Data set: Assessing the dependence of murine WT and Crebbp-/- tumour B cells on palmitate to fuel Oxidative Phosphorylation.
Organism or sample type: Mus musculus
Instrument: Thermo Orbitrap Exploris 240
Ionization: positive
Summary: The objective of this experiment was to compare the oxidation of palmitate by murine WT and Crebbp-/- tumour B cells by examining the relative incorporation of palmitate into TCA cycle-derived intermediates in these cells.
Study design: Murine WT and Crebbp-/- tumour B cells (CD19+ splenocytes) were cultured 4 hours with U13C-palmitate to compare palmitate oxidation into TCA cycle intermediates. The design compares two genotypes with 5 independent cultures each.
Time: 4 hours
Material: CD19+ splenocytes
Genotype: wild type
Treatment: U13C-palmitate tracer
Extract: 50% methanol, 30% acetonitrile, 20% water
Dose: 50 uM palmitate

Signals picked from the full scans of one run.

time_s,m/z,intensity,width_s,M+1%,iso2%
1192,85.076,7.0e5,4,-,-
1193,124.087,1.4e5,5,-,-
1194,195.123,6.0e4,26,-,-
1195,103.087,5.8e5,5,-,-
1195,172.072,1.5e5,7,-,-
1195,276.108,5.1e4,64,-,-
1195,144.077,5.1e4,21,-,-
1197,212.089,7.9e4,33,-,-
1199,95.061,7.2e5,9,-,-
1200,242.284,6.3e4,58,-,-
1201,194.085,5.2e5,7,-,-
1201,212.098,2.4e5,4,-,-
1203,103.087,4.7e5,3,-,-
1203,212.089,8.2e4,38,-,-
1204,214.253,6.7e4,80,-,-
1207,119.082,7.3e5,9,-,-
1207,101.071,3.6e5,4,-,-
1207,122.071,1.9e5,4,-,-
1207,110.071,1.8e5,9,-,-
1207,128.082,1.5e5,10,-,-
1207,126.103,1.4e5,7,-,-
1207,86.084,1.4e5,9,-,-
1207,125.082,1.3e5,11,-,-
1207,86.080,1.2e5,5,-,-
1207,97.076,1.1e5,9,-,-
1207,144.077,1.1e5,6,-,-
1207,87.055,9.9e4,7,-,-
1207,76.039,9.8e4,6,-,-
1207,115.087,9.3e4,7,-,-
1207,84.056,6.1e4,8,-,-
1207,111.092,5.1e4,10,-,-
1208,98.071,7.9e5,4,-,-
1208,95.061,6.9e5,65,-,-
1208,124.087,3.2e5,4,-,-
1208,137.082,6.6e4,11,-,-
1211,112.087,9.9e5,17,-,-
1216,98.071,6.7e5,5,-,-
1216,119.082,5.9e5,3,-,-
1216,124.087,3.3e5,4,-,-
1216,101.071,3.2e5,7,-,-
1216,110.071,2.4e5,3,-,-
1216,122.071,2.2e5,5,-,-
1216,125.082,1.6e5,4,-,-
1216,128.082,1.3e5,7,-,-
1216,115.087,1.1e5,3,-,-
1216,97.076,1.1e5,5,-,-
1216,76.039,1.0e5,6,-,-
1216,87.055,9.7e4,7,-,-
1216,86.084,9.6e4,3,-,-
1216,140.082,8.6e4,7,-,-
1216,126.103,8.5e4,5,-,-
1216,144.077,8.2e4,8,-,-
1216,137.082,7.1e4,4,-,-
1216,84.056,5.9e4,8,-,-
1217,194.085,5.4e5,16,-,-
1220,195.123,7.6e4,30,-,-
1226,212.089,9.2e4,24,-,-
1228,112.087,8.4e5,9,-,-
1229,103.087,5.5e5,4,-,-
1229,98.071,4.6e5,4,-,-
1229,101.071,2.0e5,4,-,-
1229,124.087,2.0e5,4,-,-
1229,110.071,1.2e5,4,-,-
1229,122.071,8.5e4,4,-,-
1229,195.123,8.2e4,9,-,-
1233,194.085,5.7e5,10,-,-
1234,212.089,9.8e4,24,-,-
1236,103.087,5.8e5,6,-,-
1236,86.084,6.8e4,7,-,-
1236,76.039,5.4e4,10,-,-
1236,144.077,5.0e4,10,-,-
1237,98.071,8.2e5,4,-,-
1237,124.087,3.9e5,4,-,-
1237,101.071,2.3e5,6,-,-
1237,110.071,1.3e5,8,-,-
1237,122.071,1.2e5,10,-,-
1237,97.076,6.6e4,8,-,-
1237,115.087,6.4e4,7,-,-
1240,151.123,2.0e5,101,-,-
1242,137.107,5.4e5,103,-,-
1243,194.085,6.0e5,14,-,-
1244,103.087,3.8e5,4,-,-
1249,124.087,2.5e5,5,-,-
1249,172.072,1.2e5,7,-,-
1250,110.071,1.2e5,14,-,-
1250,195.123,8.2e4,25,-,-
1250,125.082,7.3e4,16,-,-
1251,103.087,6.5e5,6,-,-
1251,119.082,4.8e5,5,-,-
1251,98.071,4.5e5,6,-,-
1251,101.071,2.4e5,6,-,-
1251,212.089,1.0e5,10,-,-
1251,87.055,8.3e4,7,-,-
1251,144.077,7.3e4,7,-,-
1251,86.084,6.7e4,14,-,-
1251,84.056,6.0e4,12,-,-
1252,138.111,4.9e4,80,-,-
1254,124.087,2.4e5,7,-,-
1254,212.089,1.1e5,16,-,-
1254,115.087,5.9e4,14,-,-
